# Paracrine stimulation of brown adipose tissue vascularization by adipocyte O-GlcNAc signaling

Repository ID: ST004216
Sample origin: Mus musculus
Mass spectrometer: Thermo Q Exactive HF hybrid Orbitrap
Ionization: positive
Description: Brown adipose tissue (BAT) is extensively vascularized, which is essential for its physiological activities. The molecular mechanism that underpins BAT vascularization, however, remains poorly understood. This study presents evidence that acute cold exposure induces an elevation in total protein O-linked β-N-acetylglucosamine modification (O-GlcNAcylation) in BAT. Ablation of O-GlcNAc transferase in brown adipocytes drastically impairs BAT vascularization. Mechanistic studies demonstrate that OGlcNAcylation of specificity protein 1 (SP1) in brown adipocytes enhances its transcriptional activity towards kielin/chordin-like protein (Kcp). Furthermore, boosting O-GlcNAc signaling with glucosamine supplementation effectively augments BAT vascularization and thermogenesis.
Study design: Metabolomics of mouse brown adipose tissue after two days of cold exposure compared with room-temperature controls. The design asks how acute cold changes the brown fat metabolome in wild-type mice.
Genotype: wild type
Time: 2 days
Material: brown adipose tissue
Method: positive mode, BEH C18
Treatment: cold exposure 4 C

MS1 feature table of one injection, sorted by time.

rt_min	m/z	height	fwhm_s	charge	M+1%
3.56	192.0691	2.2e6	3	1	7
3.56	144.0657	9.5e5	4	-	-
3.56	214.0511	7.9e5	3	-	-
3.56	246.1700	7.3e5	4	1	12
3.56	150.0585	3.5e5	3	-	-
3.57	73.0649	1.7e6	12	-	-
3.58	141.9588	4.7e6	8	-	-
3.58	118.0864	3.0e6	4	-	-
3.58	118.9675	5.4e5	388	-	-
3.61	181.9874	2.3e6	10	-	-
3.61	292.6064	1.1e6	2	2	24
3.61	227.5751	4.5e5	2	2	17
3.62	114.0915	4.7e6	2	1	7
3.63	174.0222	8.9e5	7	1	7
3.63	136.0735	5.6e5	4	-	-
3.64	116.9721	1.3e6	7	-	-
3.64	231.1705	1.2e6	4	1	12
3.66	231.1205	4.7e5	4	1	8
3.67	130.1592	3.2e6	3	1	9
3.67	115.0755	2.3e6	2	1	13
3.67	73.0649	2.3e6	6	-	-
3.67	143.9592	1.8e6	6	-	-
3.67	132.9584	1.7e6	6	-	-
3.68	307.1870	4.3e5	4	2	24
3.69	141.9589	4.8e6	4	-	-
3.69	137.0575	1.1e6	3	1	6
3.69	125.9864	3.7e5	8	-	-
3.70	286.1761	5.4e5	6	1	14
3.71	141.9588	4.6e6	2	-	-
3.71	149.9612	2.7e6	4	-	-
3.71	132.9584	1.7e6	4	-	-
3.71	116.9721	1.3e6	13	-	-
3.71	119.9506	4.9e5	218	-	-
3.72	116.9860	1.2e6	57	-	-
3.72	130.1592	1.1e6	5	-	-
3.72	90.9478	6.0e5	208	-	-
3.75	73.0649	2.4e6	4	-	-
3.75	91.0391	1.0e6	31	-	-
3.75	266.1387	4.5e5	4	1	17
3.76	149.9612	2.7e6	5	-	-
